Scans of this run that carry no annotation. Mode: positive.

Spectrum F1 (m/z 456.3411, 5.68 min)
379.251 20 | 361.239 15 | 351.254 11 | 278.223 14 | 277.219 69 | 259.210 13 | 241.200 7 | 189.131 8 | 175.152 8 | 165.132 7 | 161.137 13 | 159.121 9 | 149.137 17 | 149.100 21 | 147.122 17 | 145.107 10 | 144.106 32 | 137.101 9 | 135.122 30 | 133.106 12 | 121.107 33 | 119.090 9 | 109.106 9 | 107.091 13 | 95.090 14 | 93.075 7 | 85.034 100 | 81.076 7

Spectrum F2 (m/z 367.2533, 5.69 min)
367.250 100 | 365.318 47 | 365.269 26 | 351.340 5 | 349.296 8 | 348.293 60 | 334.317 7 | 332.296 7 | 175.154 5 | 171.121 8 | 161.136 6 | 151.154 6 | 149.103 8 | 137.100 8 | 135.122 5 | 133.107 10 | 131.090 6 | 123.123 5 | 119.090 15 | 109.108 8 | 107.089 7 | 95.091 9 | 85.033 15 | 79.060 5 | 72.085 5 | 67.059 6

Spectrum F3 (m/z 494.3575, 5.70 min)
492.339 19 | 467.262 8 | 436.281 10 | 435.272 10 | 334.247 28 | 333.245 80 | 305.252 22 | 301.157 12 | 255.176 8 | 203.146 10 | 191.112 11 | 189.131 31 | 175.117 12 | 165.094 9 | 163.115 8 | 163.081 13 | 151.117 9 | 151.079 12 | 149.101 100 | 145.106 9 | 144.106 14 | 135.120 14 | 133.108 11 | 123.048 70 | 121.105 11 | 109.106 10 | 107.091 8 | 85.035 33

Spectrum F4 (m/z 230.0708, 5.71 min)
230.067 95 | 228.053 4 | 215.044 9 | 203.042 9 | 202.070 5 | 202.037 100 | 197.089 6 | 196.078 5 | 184.079 9 | 184.027 6 | 182.064 4 | 175.030 5 | 174.042 26 | 170.064 4 | 169.058 35 | 168.051 5 | 159.069 4 | 159.027 3 | 158.064 43 | 156.085 8 | 154.070 5 | 141.074 3 | 140.055 8 | 130.034 23 | 129.076 5 | 128.063 3 | 115.061 4

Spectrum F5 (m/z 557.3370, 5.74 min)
555.311 12 | 428.282 9 | 427.325 17 | 409.312 10 | 380.281 9 | 336.227 20 | 335.224 100 | 277.091 7 | 274.116 18 | 251.206 7 | 242.139 7 | 233.193 14 | 227.107 10 | 191.183 8 | 164.041 19 | 149.136 8 | 148.103 7 | 145.106 7 | 144.107 29 | 135.122 8 | 131.092 7 | 131.075 7 | 130.092 29 | 122.032 15 | 121.106 13 | 116.077 7 | 107.091 11 | 85.035 62

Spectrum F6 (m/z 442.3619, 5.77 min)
365.270 4 | 263.241 5 | 249.189 5 | 245.230 4 | 163.153 3 | 161.138 5 | 149.138 5 | 149.101 10 | 147.122 6 | 145.108 4 | 144.107 24 | 137.101 3 | 135.121 5 | 133.105 5 | 123.124 3 | 121.106 6 | 119.090 3 | 109.106 7 | 107.091 4 | 97.107 4 | 95.091 6 | 86.037 6 | 85.034 100 | 83.091 4 | 81.076 5

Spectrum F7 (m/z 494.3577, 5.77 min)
436.279 9 | 435.277 20 | 351.256 4 | 334.248 23 | 333.246 100 | 306.256 4 | 305.251 20 | 163.080 6 | 149.102 5 | 149.063 4 | 144.106 13 | 137.065 4 | 124.052 7 | 123.049 84 | 85.034 44

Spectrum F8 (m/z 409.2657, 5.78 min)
271.227 11 | 255.213 9 | 241.117 9 | 215.183 12 | 213.166 9 | 207.177 20 | 190.174 14 | 189.168 100 | 175.117 9 | 164.155 9 | 163.151 50 | 161.142 9 | 159.123 11 | 147.122 30 | 144.105 19 | 135.122 10 | 134.109 11 | 133.106 45 | 121.106 9 | 120.094 11 | 119.090 42 | 109.107 18 | 107.091 17 | 105.075 11 | 95.090 19 | 91.060 31 | 85.035 11 | 81.075 17

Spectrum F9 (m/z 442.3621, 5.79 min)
442.356 100 | 365.272 2 | 263.241 3 | 245.230 2 | 189.132 3 | 175.152 2 | 161.136 3 | 159.121 2 | 157.054 2 | 149.138 3 | 149.101 7 | 147.122 3 | 145.107 2 | 144.107 12 | 137.101 2 | 135.121 3 | 133.106 2 | 123.121 2 | 121.105 4 | 119.091 2 | 109.106 4 | 107.091 2 | 97.106 3 | 95.091 5 | 86.038 3 | 85.034 56 | 83.092 4 | 81.076 3

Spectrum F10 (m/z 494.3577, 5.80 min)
494.351 100 | 436.280 4 | 435.277 15 | 399.256 2 | 335.253 2 | 334.249 16 | 333.246 65 | 306.258 4 | 305.251 12 | 189.131 4 | 163.081 3 | 149.100 8 | 149.063 2 | 144.107 8 | 124.052 5 | 123.049 52 | 95.090 2 | 85.034 32

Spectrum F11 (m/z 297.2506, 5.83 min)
279.235 23 | 261.224 23 | 243.215 11 | 173.137 13 | 161.137 23 | 159.121 9 | 153.131 10 | 151.117 12 | 149.137 22 | 147.121 22 | 145.106 18 | 137.137 9 | 135.123 44 | 133.105 23 | 131.092 15 | 123.122 16 | 121.106 33 | 119.091 16 | 109.106 50 | 107.090 26 | 105.075 12 | 97.070 14 | 95.091 100 | 93.076 35 | 91.060 17 | 81.076 64 | 79.060 19 | 67.060 11

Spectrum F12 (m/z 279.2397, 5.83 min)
261.225 14 | 235.005 17 | 225.135 26 | 177.017 10 | 173.136 10 | 170.084 11 | 161.137 18 | 159.123 16 | 151.117 13 | 151.081 10 | 149.137 17 | 147.121 35 | 145.106 22 | 135.122 35 | 133.105 20 | 131.091 22 | 123.123 13 | 121.107 33 | 119.089 20 | 109.107 48 | 107.090 50 | 105.074 26 | 97.070 13 | 95.091 100 | 93.075 45 | 91.060 26 | 81.076 65 | 79.061 32

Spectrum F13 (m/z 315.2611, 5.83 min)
279.235 23 | 261.224 25 | 175.152 9 | 173.126 12 | 161.138 23 | 159.122 12 | 155.112 19 | 149.136 14 | 149.100 10 | 147.122 25 | 145.107 16 | 137.137 13 | 135.121 41 | 133.106 20 | 131.090 19 | 123.122 28 | 121.106 39 | 119.090 22 | 109.106 82 | 107.091 32 | 105.075 18 | 95.091 100 | 93.076 40 | 91.060 14 | 83.091 10 | 81.076 79 | 79.061 22 | 67.061 16

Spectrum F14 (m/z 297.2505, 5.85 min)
279.236 18 | 261.226 18 | 225.136 9 | 161.136 20 | 159.122 17 | 151.115 15 | 149.137 20 | 149.100 10 | 147.122 15 | 145.107 18 | 135.122 31 | 133.107 24 | 131.089 18 | 125.103 10 | 123.122 16 | 121.106 36 | 119.090 28 | 109.106 42 | 107.092 31 | 105.074 21 | 97.108 11 | 97.070 11 | 95.091 100 | 93.076 55 | 91.060 19 | 81.076 76 | 79.060 21 | 67.061 17

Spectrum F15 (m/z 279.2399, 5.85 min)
271.120 13 | 261.225 15 | 257.109 14 | 235.002 50 | 225.136 52 | 177.089 13 | 161.137 27 | 151.078 14 | 149.138 14 | 147.121 30 | 145.107 38 | 137.137 12 | 135.122 36 | 133.107 30 | 131.090 19 | 123.122 17 | 123.043 12 | 121.105 37 | 119.091 24 | 109.106 59 | 109.070 13 | 107.091 37 | 105.074 23 | 95.091 100 | 93.075 25 | 91.060 22 | 81.075 76 | 79.061 35

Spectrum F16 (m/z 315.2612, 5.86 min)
279.237 21 | 261.224 17 | 243.212 10 | 187.150 12 | 173.135 15 | 173.124 13 | 161.138 29 | 159.120 14 | 155.111 19 | 149.137 18 | 147.121 33 | 145.106 14 | 137.138 17 | 135.122 44 | 133.106 31 | 131.091 21 | 123.121 35 | 121.106 32 | 119.091 21 | 109.106 85 | 107.091 38 | 105.075 21 | 95.091 100 | 93.074 38 | 91.061 16 | 81.076 70 | 79.060 18 | 67.061 19

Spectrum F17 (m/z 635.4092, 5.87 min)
565.382 5 | 564.382 29 | 563.377 100 | 337.237 7 | 131.075 3

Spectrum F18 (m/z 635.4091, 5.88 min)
565.386 5 | 564.381 30 | 563.379 100 | 337.237 5 | 131.075 5

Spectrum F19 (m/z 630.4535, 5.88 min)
563.378 29 | 247.156 5 | 189.117 12 | 175.137 7 | 132.078 7 | 131.075 100 | 117.096 8 | 103.081 16

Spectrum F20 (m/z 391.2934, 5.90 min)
356.270 14 | 355.267 55 | 337.255 24 | 319.245 12 | 310.265 28 | 309.262 100 | 245.158 9 | 227.184 13 | 227.146 8 | 215.183 21 | 213.168 18 | 201.168 19 | 199.153 24 | 187.153 9 | 185.136 7 | 161.138 13 | 159.122 16 | 149.137 23 | 147.121 22 | 146.110 9 | 145.106 58 | 133.106 10 | 131.090 8 | 121.106 9 | 119.091 8 | 109.106 8 | 107.091 11 | 95.092 8

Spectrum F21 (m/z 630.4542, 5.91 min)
563.377 27 | 247.158 4 | 189.116 12 | 175.137 8 | 132.079 6 | 131.075 100 | 117.097 8 | 103.080 15

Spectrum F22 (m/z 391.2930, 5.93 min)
356.271 12 | 355.266 56 | 338.259 9 | 337.255 18 | 319.245 11 | 310.264 30 | 309.261 100 | 227.184 13 | 215.183 25 | 213.168 25 | 201.167 16 | 199.153 29 | 187.153 10 | 185.136 10 | 161.138 12 | 159.121 18 | 149.137 28 | 147.121 20 | 145.106 59 | 135.121 9 | 133.105 11 | 131.090 8 | 121.105 11 | 119.091 10 | 109.106 9 | 107.091 13 | 105.075 13 | 95.090 10

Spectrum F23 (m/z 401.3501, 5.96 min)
384.339 31 | 383.334 100 | 365.323 32 | 255.215 20 | 215.184 45 | 203.183 27 | 201.167 47 | 189.167 29 | 187.152 31 | 177.168 18 | 175.153 32 | 163.153 24 | 161.137 75 | 159.123 24 | 149.138 43 | 147.121 62 | 145.106 24 | 135.122 57 | 133.106 52 | 127.117 25 | 123.121 27 | 121.106 42 | 119.091 27 | 109.107 33 | 107.091 40 | 105.074 25 | 95.091 27 | 93.076 23

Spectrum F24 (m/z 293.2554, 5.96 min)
219.216 9 | 173.135 10 | 163.151 8 | 163.114 10 | 159.121 16 | 151.155 9 | 149.137 19 | 147.121 9 | 145.105 23 | 137.137 9 | 135.123 44 | 131.091 31 | 123.123 9 | 121.105 27 | 119.091 25 | 109.106 42 | 107.090 23 | 105.074 15 | 105.050 10 | 96.094 8 | 95.091 100 | 95.054 8 | 93.075 32 | 91.060 9 | 81.075 72 | 80.064 14 | 79.060 29 | 67.060 29

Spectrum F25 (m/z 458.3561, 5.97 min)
458.350 100 | 456.337 21 | 368.222 11 | 367.223 20 | 354.205 11 | 353.271 18 | 353.201 14 | 336.193 11 | 335.190 15 | 315.258 22 | 191.108 10 | 189.131 11 | 175.155 14 | 163.154 11 | 161.136 11 | 159.123 11 | 149.138 12 | 149.100 50 | 148.066 11 | 147.121 14 | 145.105 12 | 144.107 14 | 135.121 14 | 133.108 11 | 121.105 14 | 109.106 13 | 95.091 15 | 85.034 44

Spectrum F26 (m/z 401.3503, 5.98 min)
384.336 25 | 383.334 100 | 365.325 42 | 297.262 20 | 229.199 26 | 215.182 53 | 203.183 37 | 201.169 41 | 189.167 40 | 187.154 33 | 175.153 35 | 173.135 23 | 163.153 27 | 161.137 65 | 159.122 33 | 149.137 42 | 147.121 67 | 145.106 28 | 135.122 78 | 133.107 46 | 127.116 37 | 123.122 27 | 121.106 48 | 119.090 22 | 109.106 31 | 107.090 40 | 105.075 24 | 95.091 33

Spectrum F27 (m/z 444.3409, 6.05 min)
444.335 100 | 416.206 14 | 415.203 58 | 353.238 10 | 326.243 6 | 325.243 16 | 324.364 7 | 288.229 6 | 287.225 36 | 269.216 5 | 251.203 8 | 223.210 12 | 205.199 6 | 191.110 20 | 189.131 8 | 159.123 6 | 151.080 21 | 149.137 8 | 149.100 19 | 145.106 9 | 144.107 9 | 135.121 5 | 133.105 6 | 121.105 12 | 119.089 4 | 109.106 12 | 95.091 8 | 85.034 53

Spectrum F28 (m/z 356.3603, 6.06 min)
356.356 100 | 354.339 4 | 310.100 4 | 275.201 3 | 261.193 3 | 216.198 8 | 214.183 3 | 201.169 2 | 186.225 14 | 184.207 3 | 171.122 2 | 169.130 3 | 159.121 4 | 157.111 2 | 149.138 4 | 149.099 2 | 145.106 4 | 135.121 3 | 119.089 4 | 107.091 3 | 105.076 4 | 95.090 3

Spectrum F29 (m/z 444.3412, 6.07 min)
444.335 100 | 416.205 11 | 415.203 43 | 353.229 9 | 325.238 16 | 288.228 7 | 287.225 32 | 251.201 8 | 223.209 11 | 205.201 10 | 191.111 26 | 189.134 8 | 187.155 6 | 161.136 8 | 159.122 8 | 151.080 33 | 149.100 13 | 144.108 9 | 139.114 7 | 135.122 14 | 135.085 6 | 133.105 11 | 123.121 12 | 121.107 9 | 109.107 11 | 107.090 7 | 95.090 9 | 85.034 60

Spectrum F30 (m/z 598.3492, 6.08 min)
595.360 3 | 463.276 4 | 462.271 8 | 357.269 5 | 356.267 23 | 355.266 79 | 337.257 8 | 319.245 3 | 311.140 4 | 297.125 4 | 247.176 4 | 245.156 4 | 227.149 4 | 213.168 4 | 209.068 11 | 208.064 97 | 199.156 4 | 191.058 10 | 190.054 57 | 185.135 3 | 163.064 9 | 162.059 100 | 147.068 5 | 146.065 26

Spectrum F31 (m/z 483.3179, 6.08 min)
481.294 28 | 480.360 8 | 478.214 12 | 409.348 18 | 333.244 27 | 282.038 8 | 215.181 7 | 206.109 8 | 203.145 8 | 190.134 7 | 189.132 45 | 184.076 10 | 175.114 7 | 151.079 7 | 150.103 12 | 149.137 9 | 149.101 100 | 147.118 8 | 137.135 7 | 135.122 9 | 133.106 10 | 126.027 7 | 123.122 11 | 119.090 11 | 109.106 8 | 107.089 10 | 95.093 8 | 85.034 11

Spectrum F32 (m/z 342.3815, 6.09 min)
340.360 29 | 203.222 7 | 202.221 70 | 200.204 10 | 187.230 11 | 186.225 100 | 185.212 6 | 184.209 29

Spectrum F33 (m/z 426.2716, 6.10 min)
286.250 23 | 285.246 100 | 254.252 8 | 254.196 4 | 211.211 9 | 201.165 4 | 197.141 4 | 191.111 4 | 189.131 6 | 187.150 8 | 175.117 10 | 173.135 4 | 161.138 4 | 161.100 4 | 159.121 8 | 151.080 12 | 149.101 18 | 147.121 4 | 145.107 9 | 143.088 5 | 135.123 5 | 135.085 12 | 133.106 11 | 123.121 7 | 119.090 5 | 109.106 6 | 107.090 5 | 95.093 4

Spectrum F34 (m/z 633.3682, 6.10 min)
564.381 32 | 563.380 88 | 504.317 28 | 472.342 26 | 456.313 34 | 411.258 54 | 274.113 58 | 243.150 30 | 183.069 17 | 171.119 22 | 164.042 45 | 159.122 20 | 157.106 17 | 148.102 21 | 145.107 29 | 144.107 79 | 133.107 22 | 131.093 31 | 131.075 25 | 130.091 100 | 130.056 18 | 122.032 41 | 121.106 19 | 119.089 19 | 117.076 25 | 105.075 22 | 95.091 20 | 85.034 76

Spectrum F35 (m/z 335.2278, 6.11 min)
335.224 20 | 249.106 5 | 191.109 15 | 177.096 5 | 152.083 9 | 151.080 100 | 133.105 7 | 123.085 8 | 105.073 5 | 95.092 6 | 93.077 5 | 81.077 6

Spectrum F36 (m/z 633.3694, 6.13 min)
564.386 22 | 563.376 83 | 504.312 21 | 472.343 29 | 456.315 33 | 412.255 19 | 411.256 67 | 374.228 36 | 274.114 49 | 243.147 18 | 183.070 23 | 173.138 21 | 169.105 18 | 164.042 38 | 145.106 38 | 144.107 100 | 143.090 23 | 135.119 24 | 131.089 29 | 130.091 100 | 130.056 22 | 122.033 52 | 121.106 26 | 119.092 24 | 117.075 30 | 95.091 21 | 93.075 22 | 85.034 84

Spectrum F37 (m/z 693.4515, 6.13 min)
623.428 8 | 622.422 36 | 621.420 100 | 131.075 13

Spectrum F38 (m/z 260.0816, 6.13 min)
260.079 5 | 247.050 4 | 246.162 3 | 246.057 8 | 245.054 100 | 237.156 3 | 230.031 9 | 228.052 7 | 217.060 4 | 216.052 14 | 212.074 6 | 204.050 6 | 203.044 24 | 202.036 3 | 200.077 5 | 175.049 5 | 149.103 3 | 130.069 4

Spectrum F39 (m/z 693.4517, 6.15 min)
623.428 8 | 622.422 37 | 621.419 100 | 131.076 10

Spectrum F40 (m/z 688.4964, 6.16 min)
621.419 23 | 247.159 6 | 189.117 13 | 175.137 6 | 132.079 8 | 131.075 100 | 117.096 12 | 103.081 16

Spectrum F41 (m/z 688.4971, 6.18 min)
621.419 26 | 305.200 4 | 247.158 6 | 189.117 14 | 175.137 8 | 132.079 10 | 131.075 100 | 117.096 14 | 103.080 16

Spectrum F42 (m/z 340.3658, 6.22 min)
322.261 9 | 321.260 30 | 295.247 4 | 265.200 5 | 241.199 5 | 239.185 5 | 227.186 7 | 202.219 6 | 201.208 14 | 200.205 98 | 198.189 6 | 189.131 6 | 187.230 10 | 186.226 100 | 184.210 17 | 173.136 8 | 165.022 12 | 161.136 7 | 159.123 7 | 149.102 7 | 147.123 6 | 133.106 7 | 119.092 5 | 107.091 9 | 105.074 4 | 95.091 10 | 93.074 6 | 81.076 6

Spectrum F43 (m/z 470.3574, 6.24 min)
380.254 10 | 379.251 30 | 362.242 8 | 361.240 22 | 351.254 8 | 278.223 21 | 277.219 100 | 259.209 20 | 249.225 7 | 241.197 7 | 175.154 8 | 165.134 9 | 161.138 17 | 159.121 13 | 151.116 10 | 149.136 14 | 147.122 15 | 145.105 9 | 144.107 34 | 137.101 7 | 135.122 42 | 133.106 13 | 121.106 34 | 109.106 10 | 107.090 11 | 95.091 16 | 93.075 11 | 85.034 99

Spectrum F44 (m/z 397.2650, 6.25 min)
358.287 36 | 357.282 99 | 321.257 19 | 215.184 29 | 213.167 17 | 201.165 23 | 195.144 17 | 175.153 46 | 175.117 16 | 173.138 26 | 163.151 20 | 163.115 17 | 161.138 26 | 159.120 18 | 149.137 31 | 147.121 36 | 145.106 17 | 144.106 29 | 135.122 52 | 133.105 38 | 121.106 37 | 119.088 23 | 109.106 26 | 107.091 31 | 105.076 19 | 93.076 20 | 85.034 100 | 81.076 21

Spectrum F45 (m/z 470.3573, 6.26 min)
379.249 25 | 361.238 17 | 351.257 7 | 278.223 14 | 277.220 83 | 259.209 13 | 249.225 9 | 175.153 9 | 165.134 10 | 161.137 11 | 159.121 10 | 151.117 7 | 149.138 17 | 147.122 17 | 145.106 8 | 144.107 35 | 135.122 29 | 133.107 13 | 123.121 8 | 121.106 36 | 119.091 8 | 109.106 9 | 107.091 11 | 97.107 8 | 95.091 14 | 93.076 8 | 85.034 100 | 81.075 10

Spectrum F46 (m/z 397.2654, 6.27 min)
358.276 21 | 357.282 100 | 275.203 17 | 263.203 16 | 261.281 15 | 247.174 18 | 215.186 37 | 211.210 15 | 203.182 14 | 199.154 15 | 195.135 20 | 187.155 18 | 175.153 24 | 173.137 25 | 163.156 14 | 161.138 25 | 149.139 28 | 147.120 17 | 144.107 16 | 135.121 27 | 133.107 44 | 123.120 22 | 121.107 20 | 109.106 38 | 107.092 24 | 105.074 17 | 95.090 26 | 85.035 59

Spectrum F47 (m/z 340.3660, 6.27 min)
322.264 11 | 321.264 18 | 260.118 5 | 202.219 12 | 201.210 7 | 200.205 81 | 198.189 7 | 189.134 15 | 187.230 14 | 186.225 100 | 184.210 16 | 176.121 5 | 175.116 10 | 173.138 8 | 165.022 6 | 159.121 11 | 149.099 18 | 147.121 5 | 143.088 6 | 135.122 6 | 109.070 6 | 107.091 6 | 105.074 9 | 97.109 7 | 95.092 14 | 93.076 7 | 81.076 9 | 79.062 6

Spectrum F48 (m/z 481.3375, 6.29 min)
481.331 70 | 397.274 5 | 308.289 4 | 307.286 31 | 306.282 100 | 149.101 5

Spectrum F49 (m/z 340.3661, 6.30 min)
335.193 9 | 321.259 25 | 202.222 8 | 201.209 22 | 200.205 100 | 198.189 10 | 190.135 12 | 189.130 37 | 187.228 16 | 186.226 91 | 184.213 21 | 175.114 21 | 174.106 7 | 173.135 8 | 161.134 8 | 161.098 7 | 150.102 7 | 149.099 41 | 147.119 8 | 135.121 16 | 133.106 7 | 131.091 7 | 93.074 15 | 81.075 9

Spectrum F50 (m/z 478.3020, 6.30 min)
449.259 3 | 431.251 3 | 397.274 4 | 307.285 26 | 306.283 100 | 189.131 9 | 175.116 4 | 149.100 16

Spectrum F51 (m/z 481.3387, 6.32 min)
397.275 10 | 308.288 5 | 307.286 37 | 306.282 100 | 184.077 5 | 149.100 7

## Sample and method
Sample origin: Mus musculus
Acquired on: impact
Preparation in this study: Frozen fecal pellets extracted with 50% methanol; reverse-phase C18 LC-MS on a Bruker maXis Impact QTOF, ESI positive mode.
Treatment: uninfected control
Material: feces
Time: day 14 post-infection
Health: healthy
Extract: 50% methanol
Latitude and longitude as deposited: 32.84 N, 117.26 W
Infection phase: post
Method: LC-MS C18 positive ESI, maXis Impact
Accession: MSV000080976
